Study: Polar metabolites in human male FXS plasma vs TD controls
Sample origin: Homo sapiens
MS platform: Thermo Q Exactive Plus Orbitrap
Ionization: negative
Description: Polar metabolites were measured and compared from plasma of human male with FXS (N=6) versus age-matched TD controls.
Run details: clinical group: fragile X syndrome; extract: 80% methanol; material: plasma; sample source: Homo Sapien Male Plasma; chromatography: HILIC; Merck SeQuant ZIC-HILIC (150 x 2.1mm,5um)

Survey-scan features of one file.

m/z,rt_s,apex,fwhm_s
82.028,12,1.8e6,22
106.040,14,1.9e7,7
109.039,14,3.6e6,9
120.056,14,1.9e6,33
91.029,22,1.9e6,7
94.979,24,8.9e6,7
172.957,24,3.0e6,7
134.046,27,5.3e6,7
89.023,28,1.4e6,33
109.039,32,4.3e6,94
91.029,32,2.5e6,12
82.028,32,2.2e6,30
148.051,32,1.5e6,14
123.055,32,1.3e6,40
81.044,32,1.1e6,36
121.051,34,1.8e6,49
130.040,34,1.8e6,91
94.979,37,9.1e6,7
134.046,37,5.2e6,13
172.957,40,3.2e6,17
134.046,47,5.2e6,7
134.046,51,5.2e6,7
91.029,51,2.4e6,12
172.957,53,3.1e6,6
148.051,53,1.6e6,17
89.023,53,1.3e6,7
94.979,61,8.4e6,7
89.023,61,1.3e6,38
134.046,63,5.0e6,9
106.040,70,1.8e7,14
83.024,70,4.8e6,13
91.029,70,2.8e6,60
148.051,70,1.4e6,27
82.040,70,1.2e6,71
123.055,70,1.2e6,35
128.034,71,8.4e5,10
94.979,73,8.7e6,14
172.957,73,3.6e6,13
134.046,74,5.0e6,12
94.979,83,9.1e6,6
121.051,84,1.7e6,7
128.034,84,8.8e5,25
172.957,87,3.6e6,12
134.046,89,4.7e6,6
121.051,93,1.5e6,9
172.957,94,3.8e6,6
94.979,97,8.7e6,12
172.957,100,3.6e6,7
134.046,102,4.6e6,9
116.927,102,1.1e6,7
107.035,103,7.9e6,10
82.028,103,1.9e6,20
136.051,103,9.8e5,23
94.979,106,7.8e6,10
465.305,106,1.6e6,7
559.474,108,1.2e6,10
473.283,109,1.2e7,6
339.200,109,4.8e6,9
278.226,109,3.8e6,7
557.458,109,3.1e6,10
398.937,109,1.6e6,7
265.148,109,1.5e6,7
555.442,109,8.7e5,10
885.551,109,8.6e5,9
311.169,109,9.4e6,9
325.184,109,8.8e6,9
297.153,109,3.2e6,10
575.469,109,1.8e6,11
288.238,109,1.4e6,7
297.745,110,2.1e6,10
286.222,110,2.0e6,10
287.231,110,1.9e6,10
577.485,110,9.8e5,13
501.396,110,8.4e5,9
593.479,111,4.0e6,11
595.495,111,4.0e6,13
309.280,111,1.4e6,10
591.464,111,1.1e6,14
296.236,112,4.4e6,9
301.217,112,1.1e6,8
259.199,112,8.9e5,10
283.264,112,4.8e7,9
297.244,112,5.7e6,10
327.233,112,3.7e6,10
281.249,113,1.8e8,10
279.233,113,1.1e8,10
269.249,113,3.5e6,10
222.162,113,3.4e6,8
369.174,113,3.1e6,10
303.233,113,2.7e6,8
445.332,113,2.2e6,13
268.205,113,1.8e6,8
251.202,113,1.4e6,7
329.249,113,1.3e6,7
846.588,113,1.2e6,17
305.249,113,1.2e6,8
539.432,113,1.1e6,10
128.034,113,9.9e5,127
866.557,113,9.9e5,16
449.364,113,8.3e5,10
843.560,113,8.2e5,16
240.979,113,3.8e8,7
255.233,113,1.6e8,9
277.217,113,1.2e7,8
367.158,113,6.5e6,7
267.233,113,2.4e6,8
537.417,113,1.6e6,11
573.453,113,1.5e6,11
307.264,113,1.1e6,10
519.406,113,8.6e5,13
258.191,113,8.4e5,11
253.217,114,2.7e7,10
161.021,114,2.0e7,10
106.040,114,1.9e7,13
121.051,114,1.9e6,8
130.040,114,1.7e6,8
467.374,114,1.6e6,12
148.051,114,1.5e6,31
246.191,114,1.3e6,7
447.349,114,1.2e6,12
159.067,114,1.1e6,7
175.062,114,8.5e5,6
493.390,115,9.8e5,13
231.167,115,8.5e5,7
227.201,116,2.4e7,10
134.046,116,5.1e6,28
241.217,116,3.6e6,9
248.080,116,2.4e6,8
278.220,116,2.2e6,7
131.035,116,1.9e6,8
233.183,116,1.8e6,10
120.055,116,1.8e6,8
842.556,116,1.7e6,16
271.228,116,1.5e6,8
291.125,116,1.1e6,9
465.359,116,1.1e6,15
232.175,116,9.9e5,8
844.571,116,9.8e5,16
517.390,116,9.5e5,11
189.077,116,8.4e5,6
198.078,116,8.4e5,7
144.056,116,8.2e5,7
225.186,116,3.8e6,8
295.228,116,2.7e6,10
269.213,116,2.2e6,8
463.343,116,1.2e6,11
223.170,116,1.1e6,12
313.239,116,9.9e5,3
818.557,117,3.9e6,17
374.245,118,1.6e6,10
671.467,118,8.3e5,15
199.170,119,8.3e6,10
83.024,119,6.7e6,6
254.623,119,1.4e6,10
238.077,120,1.9e6,9
197.154,120,8.4e5,10
471.127,120,2.1e6,8
171.138,123,6.0e6,9
131.035,123,1.3e6,6
169.122,124,1.2e6,11
528.149,126,1.8e6,10
157.122,126,1.7e6,13
524.279,126,1.6e6,10
245.049,126,2.6e6,8
500.279,126,1.8e6,9
507.224,126,1.0e6,8
199.006,127,2.0e6,7
604.326,127,1.6e6,11
478.295,127,1.6e6,10
476.278,129,5.1e6,8
132.056,129,4.2e6,6
131.035,129,1.8e6,6
480.310,129,1.3e6,14
107.043,129,1.0e6,7
165.091,129,1.0e6,10
584.357,129,9.7e6,11
583.345,129,1.9e6,11
452.278,129,1.2e6,10
225.069,129,1.2e6,10
224.061,130,5.7e6,11
437.268,130,3.9e6,10
99.019,130,1.0e6,6
459.252,130,1.0e6,11
582.342,131,6.1e6,11
143.107,131,3.2e6,10
556.326,132,3.0e7,11
409.236,132,1.3e7,11
580.326,132,1.2e7,11
433.236,132,4.7e6,10
435.252,132,4.6e6,11
494.326,132,1.9e6,11
217.978,133,8.1e6,8
554.311,133,1.1e6,11
187.006,134,8.1e7,10
134.046,134,5.0e6,4
107.049,134,1.7e6,10
153.018,136,1.3e6,9
246.075,136,8.4e5,10
448.307,140,2.4e6,9
391.286,141,1.0e7,9
